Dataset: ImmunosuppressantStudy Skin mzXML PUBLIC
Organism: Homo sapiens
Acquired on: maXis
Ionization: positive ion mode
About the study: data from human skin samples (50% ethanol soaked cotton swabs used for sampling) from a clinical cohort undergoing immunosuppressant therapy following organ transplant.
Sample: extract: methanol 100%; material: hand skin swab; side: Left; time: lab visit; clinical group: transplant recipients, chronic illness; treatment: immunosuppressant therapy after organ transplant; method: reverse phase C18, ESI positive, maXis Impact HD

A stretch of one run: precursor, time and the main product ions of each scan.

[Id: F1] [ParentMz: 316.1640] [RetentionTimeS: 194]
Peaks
- 90.9481 : 5
- 95.0461 : 7
- 95.0869 : 5
- 105.0696 : 22
- 106.0734 : 5
- 107.0487 : 100
- 108.0526 : 8
- 109.1071 : 6
- 115.0656 : 5
- 121.0635 : 7
- 124.0505 : 5
- 128.0729 : 5
- 133.0653 : 56
- 134.0661 : 11
- 141.0897 : 7
- 151.0394 : 6
- 155.0681 : 5
- 163.1208 : 5
- 167.0660 : 5
- 167.0844 : 5
- 181.0715 : 5
- 191.0951 : 5
- 192.0857 : 5
- 195.0975 : 7
- 196.0807 : 5
- 200.1506 : 5
- 207.0762 : 7
- 215.0691 : 5
- 219.0743 : 9
- 223.0761 : 7
- 224.1433 : 5
- 237.0879 : 7
- 241.0854 : 5
- 243.1802 : 5
- 279.1371 : 7
- 281.1420 : 6

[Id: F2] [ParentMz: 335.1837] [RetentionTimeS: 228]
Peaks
- 124.0771 : 8
- 127.1191 : 6
- 129.0686 : 11
- 150.0654 : 6
- 161.0696 : 9
- 167.0715 : 10
- 169.0568 : 7
- 170.0837 : 9
- 175.1142 : 5
- 179.1113 : 6
- 180.0879 : 8
- 189.1274 : 6
- 193.0806 : 7
- 197.1334 : 7
- 202.0569 : 6
- 215.0252 : 6
- 243.1059 : 5
- 317.1784 : 8
- 333.1677 : 8
- 335.1840 : 100

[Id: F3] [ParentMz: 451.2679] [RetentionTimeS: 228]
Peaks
- 89.0588 : 9
- 95.0899 : 9
- 99.0460 : 8
- 105.0321 : 8
- 123.0787 : 8
- 126.1017 : 7
- 140.0732 : 8
- 193.1332 : 7
- 195.0952 : 11
- 203.0928 : 8
- 217.1417 : 9
- 224.1447 : 8
- 235.1342 : 7
- 236.1346 : 10
- 245.1418 : 8
- 250.1516 : 7
- 251.1257 : 12
- 259.1333 : 12
- 263.1294 : 9
- 264.1504 : 7
- 265.1060 : 9
- 267.1581 : 7
- 275.1307 : 7
- 275.2001 : 9
- 303.0851 : 8
- 309.1996 : 8
- 321.1381 : 10
- 333.1669 : 9
- 335.1831 : 19
- 373.1873 : 8
- 379.2366 : 8
- 393.2226 : 12
- 433.2538 : 14
- 434.2674 : 8
- 449.2527 : 50
- 451.2675 : 100

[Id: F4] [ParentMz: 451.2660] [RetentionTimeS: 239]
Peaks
- 107.0841 : 12
- 123.0486 : 8
- 139.1119 : 9
- 151.0524 : 9
- 153.0883 : 8
- 155.0860 : 8
- 165.0926 : 17
- 173.1185 : 15
- 178.1210 : 8
- 193.1152 : 12
- 195.1002 : 9
- 221.0975 : 9
- 225.1222 : 8
- 241.1039 : 8
- 241.1780 : 9
- 245.1396 : 12
- 249.1099 : 9
- 251.1281 : 11
- 256.1078 : 9
- 276.2083 : 8
- 308.1637 : 9
- 317.1707 : 11
- 324.1103 : 9
- 333.1667 : 10
- 335.1822 : 60
- 351.2119 : 9
- 377.1918 : 8
- 393.2233 : 20
- 431.2076 : 9
- 433.2583 : 9
- 434.2688 : 10
- 435.2648 : 13
- 448.3126 : 12
- 449.2543 : 34
- 449.2913 : 18
- 451.2661 : 100

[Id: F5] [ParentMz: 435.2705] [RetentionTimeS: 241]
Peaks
- 123.0442 : 17
- 137.1413 : 8
- 147.0459 : 10
- 147.1159 : 8
- 151.1147 : 9
- 159.1207 : 10
- 165.0555 : 14
- 174.1357 : 7
- 177.0914 : 11
- 181.0506 : 15
- 186.0886 : 7
- 189.1136 : 7
- 191.1051 : 10
- 192.1905 : 7
- 203.1084 : 7
- 211.0915 : 8
- 217.0390 : 7
- 217.1434 : 10
- 237.1499 : 8
- 259.1253 : 10
- 263.0787 : 7
- 273.1523 : 7
- 281.2020 : 8
- 292.1701 : 8
- 295.1508 : 8
- 335.1804 : 13
- 361.1450 : 7
- 377.2253 : 18
- 378.2309 : 13
- 417.0360 : 8
- 417.2719 : 9
- 418.2712 : 8
- 419.2818 : 12
- 433.2169 : 22
- 433.2594 : 25
- 435.2715 : 100

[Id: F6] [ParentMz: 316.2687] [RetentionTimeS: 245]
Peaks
- 155.1433 : 14
- 212.2012 : 100
- 213.2043 : 13

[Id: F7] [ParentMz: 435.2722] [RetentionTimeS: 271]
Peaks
- 81.0674 : 7
- 93.0313 : 5
- 98.1027 : 7
- 147.1302 : 6
- 161.0972 : 6
- 163.0900 : 6
- 167.0724 : 7
- 171.1004 : 11
- 172.1048 : 7
- 183.1001 : 6
- 184.0755 : 8
- 184.1593 : 6
- 189.1117 : 12
- 201.1525 : 5
- 212.2046 : 7
- 213.1106 : 8
- 223.1006 : 6
- 224.1280 : 6
- 227.1275 : 24
- 228.1322 : 5
- 229.1490 : 6
- 231.1375 : 11
- 245.0787 : 6
- 245.1395 : 5
- 263.0765 : 6
- 264.1143 : 8
- 278.1643 : 6
- 285.1762 : 7
- 319.1836 : 5
- 333.2040 : 6
- 342.1475 : 7
- 378.2339 : 7
- 402.1880 : 8
- 417.2468 : 5
- 433.2516 : 31
- 435.2715 : 100

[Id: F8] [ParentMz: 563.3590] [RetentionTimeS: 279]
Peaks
- 104.9341 : 8
- 123.0411 : 15
- 161.1353 : 8
- 165.0927 : 9
- 175.1209 : 10
- 177.0574 : 13
- 193.1636 : 8
- 206.1136 : 8
- 211.0489 : 9
- 216.1451 : 8
- 217.1405 : 12
- 231.1348 : 8
- 249.1384 : 9
- 250.0866 : 10
- 259.1734 : 12
- 291.1256 : 9
- 293.3218 : 10
- 302.1804 : 9
- 310.9354 : 8
- 319.1728 : 9
- 324.0961 : 11
- 335.1887 : 15
- 363.1743 : 10
- 363.2125 : 17
- 369.2106 : 9
- 433.2711 : 9
- 445.2518 : 11
- 447.2790 : 9
- 449.2862 : 33
- 458.2988 : 9
- 492.2922 : 9
- 507.3253 : 9
- 519.3055 : 8
- 547.3621 : 10
- 561.3358 : 33
- 563.3658 : 100

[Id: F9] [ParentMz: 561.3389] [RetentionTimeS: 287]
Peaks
- 87.0089 : 15
- 95.0838 : 14
- 107.0848 : 16
- 117.0821 : 20
- 125.0961 : 26
- 145.0649 : 16
- 177.0890 : 15
- 189.1118 : 28
- 192.1488 : 18
- 205.1226 : 22
- 209.1176 : 19
- 209.1560 : 16
- 227.1275 : 73
- 240.2375 : 15
- 245.1389 : 16
- 263.1688 : 27
- 275.0080 : 15
- 275.1566 : 19
- 277.1808 : 16
- 291.1188 : 19
- 301.1822 : 17
- 306.1427 : 15
- 355.1896 : 16
- 355.2126 : 22
- 361.2102 : 16
- 367.1581 : 19
- 373.1867 : 15
- 386.1485 : 15
- 387.2300 : 16
- 389.1951 : 15
- 421.2603 : 23
- 445.2488 : 17
- 447.2698 : 21
- 505.3257 : 15
- 559.3205 : 20
- 561.3456 : 100

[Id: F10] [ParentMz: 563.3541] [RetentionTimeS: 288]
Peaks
- 95.0654 : 8
- 97.0974 : 18
- 99.0454 : 8
- 101.0938 : 8
- 125.0946 : 17
- 126.0680 : 9
- 132.0928 : 11
- 135.0757 : 8
- 147.1158 : 14
- 153.0924 : 9
- 157.0859 : 10
- 173.0860 : 8
- 193.1259 : 8
- 213.1165 : 13
- 227.1236 : 10
- 245.1375 : 10
- 266.9571 : 8
- 272.1294 : 8
- 307.1577 : 13
- 318.1719 : 8
- 321.1663 : 11
- 323.1894 : 11
- 335.2155 : 10
- 337.1343 : 9
- 353.2336 : 13
- 359.2164 : 8
- 377.2277 : 14
- 379.2068 : 14
- 402.2281 : 8
- 447.2730 : 18
- 448.2822 : 9
- 481.1633 : 10
- 489.2827 : 10
- 505.3157 : 11
- 561.3443 : 45
- 563.3535 : 100

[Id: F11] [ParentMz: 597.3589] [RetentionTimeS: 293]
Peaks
- 87.0442 : 7
- 111.0837 : 7
- 127.1121 : 6
- 130.0953 : 7
- 147.1181 : 11
- 149.0944 : 7
- 163.1357 : 6
- 165.0899 : 16
- 175.1774 : 7
- 176.1463 : 7
- 187.1092 : 6
- 193.0919 : 11
- 211.0874 : 7
- 217.1941 : 7
- 227.1263 : 10
- 240.2694 : 6
- 245.1931 : 7
- 249.1429 : 11
- 288.1364 : 6
- 319.1920 : 6
- 323.1749 : 10
- 325.1564 : 9
- 347.1049 : 8
- 353.2350 : 6
- 409.2086 : 10
- 423.2008 : 7
- 423.2375 : 8
- 439.2245 : 7
- 443.2215 : 7
- 445.2572 : 7
- 479.2177 : 7
- 543.3712 : 7
- 555.3051 : 7
- 579.3420 : 11
- 595.3433 : 20
- 597.3566 : 100

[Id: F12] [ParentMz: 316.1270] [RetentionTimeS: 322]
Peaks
- 105.0342 : 57
- 106.0371 : 10
- 149.0602 : 100
- 149.0966 : 5
- 150.0631 : 12
- 160.0702 : 4
- 268.2622 : 5
- 269.2658 : 7
- 281.0883 : 5

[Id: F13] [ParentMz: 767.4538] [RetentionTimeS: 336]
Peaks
- 89.0605 : 7
- 95.0779 : 9
- 98.1027 : 8
- 125.1128 : 7
- 127.0740 : 7
- 137.0968 : 7
- 177.0117 : 6
- 182.0574 : 6
- 184.0703 : 9
- 189.1120 : 9
- 191.1344 : 7
- 199.1739 : 6
- 207.1067 : 8
- 219.0589 : 7
- 227.1282 : 10
- 228.1379 : 6
- 265.0764 : 7
- 321.1626 : 6
- 344.0842 : 8
- 353.2262 : 7
- 377.1916 : 7
- 381.1910 : 7
- 415.3049 : 6
- 437.2133 : 12
- 457.2540 : 9
- 491.3090 : 7
- 545.3826 : 6
- 551.2863 : 8
- 579.3542 : 15
- 580.3524 : 6
- 595.3563 : 7
- 723.4314 : 7
- 747.3966 : 8
- 764.3883 : 7
- 765.4371 : 22
- 767.4559 : 100

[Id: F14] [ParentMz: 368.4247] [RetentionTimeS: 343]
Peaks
- 95.0874 : 4
- 104.0689 : 3
- 122.0667 : 4
- 130.0499 : 4
- 133.0997 : 3
- 155.0337 : 4
- 174.1016 : 5
- 190.9603 : 3
- 208.9669 : 3
- 210.0723 : 4
- 211.2064 : 6
- 227.0656 : 3
- 268.2643 : 46
- 269.2661 : 6
- 277.2142 : 4
- 323.1325 : 5
- 324.3274 : 3
- 368.4248 : 100

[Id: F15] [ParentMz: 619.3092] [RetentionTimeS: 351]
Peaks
- 109.1020 : 4
- 135.0457 : 3
- 140.1190 : 4
- 143.0875 : 3
- 153.0931 : 4
- 173.1358 : 4
- 189.1104 : 7
- 191.1124 : 3
- 195.1029 : 5
- 215.1394 : 3
- 227.1270 : 5
- 245.1395 : 5
- 249.1149 : 3
- 263.1283 : 3
- 289.9458 : 4
- 299.1586 : 3
- 303.1961 : 6
- 331.9557 : 4
- 332.1907 : 3
- 351.9736 : 3
- 353.9612 : 3
- 369.0075 : 3
- 371.2411 : 3
- 393.9782 : 4
- 394.2285 : 3
- 415.2402 : 5
- 415.9658 : 4
- 429.2469 : 3
- 475.2647 : 3
- 499.3625 : 14
- 539.3678 : 3
- 540.0078 : 12
- 599.3687 : 3
- 617.3400 : 5
- 617.3984 : 5
- 619.3087 : 100

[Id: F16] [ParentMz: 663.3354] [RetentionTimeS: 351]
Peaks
- 89.0568 : 3
- 123.0388 : 3
- 131.0877 : 4
- 133.0851 : 4
- 134.0824 : 3
- 175.0934 : 5
- 184.0711 : 4
- 185.0685 : 3
- 188.1169 : 3
- 223.1313 : 4
- 227.1267 : 6
- 229.2088 : 3
- 239.1441 : 3
- 265.1608 : 3
- 267.1687 : 3
- 273.2409 : 5
- 341.2214 : 3
- 355.1354 : 3
- 365.1368 : 4
- 367.2384 : 4
- 376.2421 : 3
- 411.7212 : 3
- 415.2656 : 3
- 421.2655 : 3
- 441.2628 : 3
- 444.2831 : 3
- 476.2833 : 3
- 537.3483 : 3
- 543.3838 : 6
- 561.3997 : 3
- 562.3978 : 3
- 563.4052 : 3
- 643.3466 : 3
- 661.3516 : 4
- 661.3909 : 5
- 663.3328 : 100

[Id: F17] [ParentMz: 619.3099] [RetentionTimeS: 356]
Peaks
- 107.0863 : 5
- 109.0662 : 3
- 135.1254 : 4
- 167.0791 : 4
- 185.0834 : 5
- 193.1192 : 4
- 203.1157 : 3
- 223.0950 : 3
- 227.1257 : 5
- 249.1446 : 3
- 261.1910 : 3
- 283.1053 : 4
- 331.1901 : 4
- 331.9553 : 4
- 371.9938 : 4
- 382.3430 : 3
- 393.9715 : 5
- 397.2252 : 6
- 411.2175 : 4
- 413.2887 : 4
- 415.9884 : 4
- 435.3337 : 5
- 443.2683 : 5
- 455.9869 : 7
- 477.9926 : 5
- 499.3575 : 9
- 500.3533 : 3
- 520.0408 : 4
- 540.0062 : 8
- 541.0051 : 4
- 558.0166 : 14
- 586.3340 : 5
- 603.3525 : 4
- 617.3416 : 5
- 617.3716 : 6
- 619.3098 : 100

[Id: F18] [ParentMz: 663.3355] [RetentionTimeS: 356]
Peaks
- 119.0849 : 4
- 120.0882 : 4
- 125.0957 : 6
- 127.1157 : 4
- 134.1101 : 4
- 135.1214 : 9
- 145.1003 : 4
- 160.0829 : 4
- 169.0839 : 4
- 171.1062 : 4
- 176.1149 : 4
- 184.0733 : 11
- 188.1191 : 4
- 195.0991 : 4
- 195.1404 : 4
- 205.1199 : 4
- 213.1152 : 6
- 223.0831 : 4
- 227.1343 : 4
- 228.1802 : 4
- 271.2257 : 4
- 315.1140 : 4
- 354.2345 : 5
- 423.2035 : 4
- 459.2559 : 5
- 485.2874 : 4
- 486.2881 : 4
- 543.3851 : 10
- 563.3954 : 5
- 564.4079 : 4
- 599.3980 : 4
- 608.3473 : 4
- 624.4298 : 5
- 661.3526 : 10
- 661.4232 : 5
- 663.3363 : 100

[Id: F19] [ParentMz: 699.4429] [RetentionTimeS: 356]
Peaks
- 89.0609 : 6
- 95.0868 : 4
- 99.0777 : 4
- 111.0824 : 6
- 111.1181 : 4
- 133.0848 : 8
- 135.0795 : 4
- 147.1183 : 6
- 175.0725 : 4
- 189.0999 : 4
- 193.1212 : 7
- 221.1154 : 4
- 227.1303 : 5
- 239.1628 : 4
- 245.1517 : 4
- 258.1932 : 4
- 271.2007 : 4
- 279.1320 : 5
- 279.1985 : 4
- 327.1830 : 4
- 351.2160 : 4
- 381.1642 : 4
- 487.8396 : 4
- 583.4576 : 6
- 584.6331 : 4
- 600.4653 : 4
- 601.4688 : 6
- 605.4224 : 55
- 606.4263 : 13
- 646.3914 : 4
- 666.4373 : 4
- 667.4247 : 4
- 683.4063 : 4
- 697.3323 : 4
- 697.4148 : 12
- 699.4440 : 100

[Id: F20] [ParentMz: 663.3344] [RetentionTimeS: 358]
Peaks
- 89.0587 : 5
- 111.0781 : 5
- 125.0973 : 7
- 137.0992 : 5
- 147.0651 : 5
- 156.1464 : 5
- 167.0739 : 5
- 167.1078 : 7
- 168.1464 : 5
- 173.0921 : 5
- 177.1268 : 5
- 181.0834 : 7
- 184.0751 : 15
- 193.1224 : 6
- 209.1144 : 5
- 223.1322 : 6
- 227.1247 : 10
- 229.1533 : 7
- 245.1364 : 6
- 277.2152 : 11
- 306.1638 : 5
- 339.1571 : 6
- 349.1674 : 5
- 385.2805 : 6
- 450.2679 : 6
- 469.3302 : 5
- 473.2540 : 5
- 475.2341 : 5
- 535.3237 : 5
- 543.3904 : 7
- 624.4263 : 6
- 647.4245 : 8
- 661.2870 : 5
- 661.3508 : 15
- 661.3882 : 11
- 663.3351 : 100

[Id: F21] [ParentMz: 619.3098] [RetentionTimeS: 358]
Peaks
- 97.1059 : 4
- 105.0707 : 8
- 109.1031 : 5
- 111.0827 : 7
- 133.0842 : 4
- 139.0743 : 7
- 147.0805 : 5
- 175.1172 : 5
- 183.1015 : 5
- 189.1134 : 16
- 201.1292 : 5
- 205.0892 : 6
- 227.9876 : 5
- 229.9281 : 6
- 254.1547 : 6
- 277.2196 : 9
- 283.1696 : 5
- 291.2074 : 6
- 331.9591 : 6
- 381.2377 : 5
- 396.7592 : 5
- 397.2151 : 6
- 415.2326 : 8
- 431.2950 : 5
- 435.3251 : 5
- 477.9895 : 8
- 499.3581 : 11
- 500.3105 : 5
- 500.3677 : 6
- 520.3447 : 5
- 539.3621 : 5
- 540.0026 : 15
- 558.0240 : 7
- 617.3275 : 5
- 617.3623 : 8
- 619.3100 : 100

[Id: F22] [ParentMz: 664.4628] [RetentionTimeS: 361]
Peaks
- 121.0647 : 19
- 133.0836 : 19
- 137.0993 : 23
- 145.1065 : 16
- 147.0805 : 23
- 149.0961 : 40
- 157.0861 : 21
- 163.1157 : 17
- 165.0967 : 30
- 167.1095 : 24
- 177.1133 : 49
- 184.0728 : 82
- 189.1219 : 20
- 191.1016 : 15
- 209.1210 : 17
- 227.1314 : 18
- 233.1917 : 57
- 234.1936 : 17
- 235.1317 : 29
- 277.2178 : 100
- 278.2180 : 30
- 305.2079 : 21
- 323.1488 : 16
- 328.2538 : 17
- 365.1320 : 37
- 387.1712 : 17
- 393.2776 : 21
- 445.2958 : 21
- 449.3054 : 19
- 491.3030 : 19
- 543.3923 : 25
- 547.3290 : 17
- 647.4270 : 17
- 648.4421 : 22
- 662.3777 : 23
- 664.4614 : 22

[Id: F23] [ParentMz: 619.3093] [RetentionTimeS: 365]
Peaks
- 91.0544 : 3
- 109.1057 : 2
- 119.0861 : 3
- 121.1001 : 2
- 163.0767 : 3
- 171.1035 : 3
- 191.0953 : 2
- 197.1164 : 2
- 203.0799 : 2
- 213.1099 : 2
- 227.1266 : 3
- 228.1288 : 2
- 239.0889 : 2
- 261.1519 : 2
- 283.0281 : 2
- 331.9747 : 2
- 365.1299 : 2
- 374.9917 : 2
- 378.1892 : 2
- 379.2457 : 2
- 393.9742 : 3
- 397.2248 : 3
- 413.9748 : 2
- 415.2329 : 2
- 415.9713 : 3
- 425.2501 : 2
- 455.9936 : 3
- 457.2434 : 2
- 475.9852 : 3
- 477.9908 : 3
- 499.3594 : 3
- 500.3546 : 3
- 540.0043 : 5
- 558.0137 : 4
- 617.3680 : 4
- 619.3090 : 100

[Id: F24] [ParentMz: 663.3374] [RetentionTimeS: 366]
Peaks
- 95.0727 : 2
- 97.1014 : 2
- 139.0427 : 3
- 151.1136 : 2
- 155.1068 : 3
- 159.0841 : 2
- 167.1074 : 2
- 183.1342 : 2
- 184.0473 : 3
- 184.0743 : 8
- 211.1327 : 3
- 217.1944 : 2
- 227.1284 : 4
- 245.1329 : 2
- 251.2013 : 2
- 265.1532 : 3
- 275.1272 : 2
- 311.1599 : 2
- 317.2147 : 3
- 365.1293 : 4
- 365.2682 : 2
- 409.2520 : 3
- 449.2628 : 3
- 475.7490 : 3
- 485.2939 : 2
- 493.3107 : 3
- 543.3849 : 3
- 544.3776 : 4
- 545.3364 : 3
- 561.3943 : 5
- 562.3899 : 3
- 563.4017 : 3
- 629.4052 : 3
- 647.3811 : 2
- 661.3917 : 5
- 663.3364 : 100

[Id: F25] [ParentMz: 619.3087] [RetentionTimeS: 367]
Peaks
- 97.0679 : 3
- 107.0861 : 3
- 123.0454 : 2
- 125.0938 : 4
- 125.1150 : 2
- 132.0882 : 2
- 159.1226 : 2
- 160.9455 : 3
- 169.0436 : 2
- 171.0998 : 3
- 189.1141 : 2
- 195.0611 : 3
- 195.0990 : 2
- 213.0466 : 2
- 227.1286 : 5
- 227.2183 : 2
- 265.1069 : 2
- 287.1401 : 3
- 301.0421 : 2
- 305.2131 : 2
- 319.1707 : 2
- 374.2513 : 2
- 398.2518 : 2
- 413.9748 : 3
- 415.9712 : 2
- 475.9890 : 5
- 477.2744 : 3
- 477.9857 : 3
- 499.3592 : 8
- 539.2979 : 2
- 540.0082 : 11
- 541.0128 : 3
- 558.0169 : 3
- 585.3403 : 2
- 617.3071 : 2
- 619.3098 : 100

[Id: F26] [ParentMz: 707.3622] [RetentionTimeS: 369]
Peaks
- 93.0699 : 4
- 95.0498 : 4
- 151.0756 : 5
- 159.1141 : 4
- 163.1129 : 3
- 173.1137 : 4
- 177.1097 : 5
- 181.0877 : 4
- 184.0739 : 8
- 189.1627 : 4
- 195.1147 : 3
- 227.1261 : 5
- 229.1509 : 5
- 231.1123 : 3
- 231.1809 : 4
- 253.1555 : 5
- 259.1718 : 6
- 281.1715 : 3
- 289.1867 : 3
- 318.1469 : 3
- 335.1775 : 3
- 380.2233 : 3
- 389.1795 : 3
- 399.2451 : 6
- 406.2558 : 4
- 415.2286 : 4
- 467.3033 : 3
- 491.3111 : 4
- 521.3072 : 4
- 554.3162 : 3
- 588.4166 : 5
- 605.4258 : 5
- 606.4272 : 6
- 607.4252 : 9
- 705.4164 : 11
- 707.3620 : 100

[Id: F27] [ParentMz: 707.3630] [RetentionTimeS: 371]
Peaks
- 91.0581 : 7
- 93.0701 : 8
- 123.0829 : 6
- 124.1146 : 7
- 133.0833 : 8
- 135.0826 : 6
- 137.1348 : 12
- 167.1059 : 8
- 184.0767 : 13
- 185.0793 : 10
- 189.1174 : 7
- 199.0783 : 7
- 211.0963 : 6
- 227.1282 : 9
- 244.9656 : 7
- 251.1853 : 6
- 277.2217 : 10
- 282.1943 : 6
- 283.2122 : 7
- 287.2065 : 6
- 291.1940 : 7
- 295.1523 : 7
- 325.2714 : 7
- 338.2137 : 6
- 351.8329 : 6
- 395.3101 : 8
- 399.2420 : 6
- 413.2242 : 7
- 428.2075 : 7
- 591.3105 : 6
- 595.3367 : 7
- 605.4326 : 6
- 673.4280 : 7
- 692.4048 : 9
- 705.4403 : 13
- 707.3647 : 100

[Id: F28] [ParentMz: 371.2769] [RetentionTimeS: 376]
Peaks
- 84.9573 : 7
- 86.0992 : 6
- 109.1003 : 5
- 117.0735 : 6
- 119.0840 : 6
- 137.1271 : 6
- 155.0607 : 6
- 161.1275 : 6
- 208.9765 : 7
- 240.2817 : 6
- 243.0866 : 6
- 268.2636 : 24
- 270.2556 : 7
- 283.2575 : 6
- 287.0929 : 6
- 324.3268 : 7
- 332.0055 : 6
- 351.1721 : 6
- 368.4250 : 50
- 369.3057 : 6
- 369.3348 : 8
- 369.3896 : 6
- 369.4273 : 79
- 371.2774 : 100

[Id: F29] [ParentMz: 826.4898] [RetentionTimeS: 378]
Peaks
- 95.0904 : 5
- 123.0827 : 4
- 125.0980 : 6
- 163.1101 : 5
- 171.1018 : 15
- 189.1109 : 26
- 207.1035 : 7
- 222.0753 : 5
- 227.1264 : 75
- 228.1304 : 16
- 239.2353 : 5
- 245.1382 : 100
- 246.1409 : 19
- 247.1424 : 7
- 277.1816 : 4
- 287.1658 : 5
- 293.1334 : 5
- 313.2729 : 95
- 314.2763 : 16
- 343.1570 : 4
- 401.1537 : 4
- 405.1402 : 4
- 407.2003 : 5
- 483.3665 : 33
- 484.3712 : 17
- 485.3766 : 5
- 823.4924 : 8

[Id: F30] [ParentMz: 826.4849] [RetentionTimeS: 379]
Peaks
- 121.0993 : 9
- 125.0954 : 16
- 135.0801 : 12
- 136.0795 : 10
- 137.0593 : 8
- 151.0864 : 10
- 184.0718 : 13
- 189.1129 : 34
- 199.1174 : 8
- 220.1534 : 9
- 227.1285 : 99
- 229.1365 : 19
- 239.2392 : 8
- 245.1383 : 100
- 246.1435 : 17
- 291.1219 : 9
- 313.2744 : 34
- 314.2752 : 12
- 383.1888 : 9
- 409.2028 : 15
- 435.2370 : 11
- 443.2797 : 9
- 445.2715 : 11
- 451.7642 : 9
- 461.2849 : 10
- 465.2944 : 14
- 471.2326 : 11
- 483.3680 : 40
- 484.3702 : 14
- 515.2593 : 12
- 526.3249 : 9
- 637.3669 : 10
- 645.8177 : 10
- 748.1918 : 10
- 824.4434 : 11
- 826.4912 : 18

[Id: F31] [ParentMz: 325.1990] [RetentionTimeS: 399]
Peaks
- 107.0485 : 6
- 119.0862 : 5
- 184.2063 : 8
- 186.2222 : 100
- 187.2238 : 16

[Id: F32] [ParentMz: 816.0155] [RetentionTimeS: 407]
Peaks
- 111.0451 : 7
- 123.1161 : 5
- 133.0852 : 20
- 155.0718 : 5
- 177.1114 : 10
- 184.0748 : 5
- 199.0990 : 4
- 239.1444 : 5
- 256.2321 : 6
- 283.2637 : 100
- 284.2659 : 23
- 285.2654 : 11
- 287.1506 : 5
- 305.1555 : 5
- 331.1649 : 5
- 349.1858 : 8
- 393.2086 : 6
- 419.2291 : 5
- 437.2376 : 5
- 481.2572 : 10
- 525.2841 : 7
- 551.2724 : 5
- 716.5598 : 7
- 717.5600 : 5
- 721.5035 : 14
- 722.5178 : 5
- 774.4642 : 5
- 813.5067 : 7

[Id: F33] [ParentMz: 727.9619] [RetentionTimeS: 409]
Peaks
- 81.0692 : 4
- 133.0865 : 11
- 177.1142 : 9
- 255.2345 : 6
- 283.2633 : 100
- 284.2674 : 20
- 287.1415 : 4
- 305.1542 : 5
- 331.1740 : 5
- 393.2070 : 5
- 437.2353 : 6
- 525.2809 : 4
- 633.4536 : 28
- 634.4576 : 4
- 647.4641 : 5
- 726.4480 : 4

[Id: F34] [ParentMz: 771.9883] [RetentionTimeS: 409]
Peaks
- 89.0584 : 4
- 99.0422 : 6
- 133.0849 : 8
- 177.1118 : 4
- 184.0751 : 10
- 239.1487 : 6
- 239.2364 : 4
- 261.1281 : 6
- 283.2623 : 100
- 284.2661 : 23
- 331.1743 : 5
- 393.2064 : 4
- 481.2637 : 6
- 677.4815 : 19

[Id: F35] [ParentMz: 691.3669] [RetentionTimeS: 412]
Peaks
- 93.0702 : 4
- 95.0862 : 6
- 123.1183 : 6
- 145.1016 : 5
- 153.1277 : 5
- 155.1030 : 4
- 175.0750 : 4
- 175.1045 : 5
- 176.1200 : 4
- 184.0749 : 6
- 187.1523 : 6
- 189.1250 : 7
- 190.1166 : 5
- 197.1332 : 5
- 203.1025 : 4
- 203.1763 : 5
- 227.1312 : 6
- 228.1304 : 7
- 229.1339 : 6
- 261.2258 : 4
- 283.2634 : 10
- 284.2664 : 4
- 337.1088 : 5
- 351.2096 : 6
- 353.2063 : 4
- 355.2828 : 5
- 375.2192 : 4
- 387.2375 : 4
- 398.2159 : 4
- 401.2170 : 5
- 435.3288 : 5
- 519.3322 : 6
- 664.9159 : 5
- 688.4183 : 5
- 689.4176 : 11
- 691.3690 : 100

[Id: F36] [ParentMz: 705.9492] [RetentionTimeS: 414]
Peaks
- 131.0703 : 10
- 133.0879 : 21
- 149.1297 : 6
- 173.0858 : 6
- 184.0732 : 16
- 189.0889 : 6
- 190.1169 : 6
- 213.1129 : 11
- 227.1253 : 12
- 227.1582 : 6
- 261.1290 : 7
- 262.1372 : 6
- 283.2183 : 7
- 283.2637 : 100
- 284.2368 : 6
- 284.2672 : 20
- 285.2652 : 7
- 313.3695 : 6
- 340.7269 : 6
- 351.2129 : 6
- 403.2188 : 6
- 407.2448 : 8
- 415.2375 : 10
- 450.2885 : 6
- 481.2589 : 9
- 481.3481 : 11
- 482.2759 : 7
- 533.3483 : 9
- 557.1602 : 6
- 585.4299 : 6
- 629.4754 : 7
- 675.4639 : 7
- 702.4560 : 8
- 702.9401 : 7
- 703.4349 : 7
- 703.4731 : 9

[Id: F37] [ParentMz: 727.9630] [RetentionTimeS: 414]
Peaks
- 95.0847 : 9
- 129.0887 : 7
- 137.1270 : 7
- 148.0374 : 10
- 171.1108 : 7
- 177.1103 : 10
- 179.1082 : 9
- 203.0598 : 8
- 227.1288 : 13
- 245.1419 : 8
- 283.2622 : 100
- 284.2655 : 18
- 284.2956 : 8
- 285.2678 : 7
- 305.1552 : 8
- 311.2939 : 7
- 329.1666 : 8
- 339.0454 : 7
- 348.2915 : 9
- 349.1756 : 10
- 419.2686 : 7
- 437.2386 : 8
- 437.7961 : 8
- 439.3100 : 8
- 455.3164 : 7
- 467.3812 : 8
- 469.3281 : 8
- 530.2531 : 8
- 552.4608 : 7
- 563.2972 : 7
- 633.4524 : 21
- 634.4608 : 18
- 647.4707 : 8
- 648.4933 : 8
- 719.4827 : 9
- 724.4559 : 19

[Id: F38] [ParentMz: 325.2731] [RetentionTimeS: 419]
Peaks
- 107.0849 : 4
- 157.1009 : 5
- 184.2064 : 14
- 186.2217 : 100
- 187.2268 : 19
- 241.8712 : 5

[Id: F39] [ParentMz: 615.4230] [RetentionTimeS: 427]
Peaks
- 107.0835 : 5
- 127.0717 : 4
- 135.0850 : 5
- 137.0992 : 5
- 143.1096 : 4
- 148.1175 : 6
- 149.0569 : 4
- 149.0910 : 5
- 151.1100 : 4
- 154.1042 : 5
- 185.0604 : 4
- 205.0814 : 5
- 247.1311 : 5
- 251.2012 : 4
- 261.1807 : 4
- 271.0758 : 4
- 280.1707 : 7
- 291.1223 : 5
- 301.1769 : 6
- 304.2051 : 5
- 311.2968 : 6
- 317.1729 : 12
- 319.1997 : 5
- 319.2251 : 7
- 323.2216 : 4
- 329.1434 : 4
- 369.2025 : 4
- 390.3315 : 5
- 391.2921 : 6
- 411.3619 : 4
- 481.2593 : 5
- 541.3163 : 4
- 582.3716 : 5
- 592.0132 : 4
- 613.3981 : 6
- 615.4217 : 100

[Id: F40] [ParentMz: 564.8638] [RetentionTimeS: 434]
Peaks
- 83.0844 : 4
- 89.0561 : 4
- 109.0244 : 4
- 111.0421 : 5
- 123.1138 : 4
- 133.0846 : 9
- 149.1324 : 4
- 151.1208 : 4
- 151.1477 : 6
- 155.0805 : 5
- 160.0498 : 5
- 175.1460 : 4
- 177.1706 : 4
- 195.1002 : 5
- 196.1081 : 4
- 219.1767 : 4
- 261.1430 : 5
- 269.1740 : 4
- 273.1024 : 4
- 283.2631 : 100
- 284.2637 : 16
- 285.2726 : 11
- 391.3312 : 4
- 411.2521 : 4
- 419.2342 : 6
- 446.3587 : 5
- 485.3792 : 7
- 494.3878 : 4
- 562.3353 : 5
- 562.4332 : 5
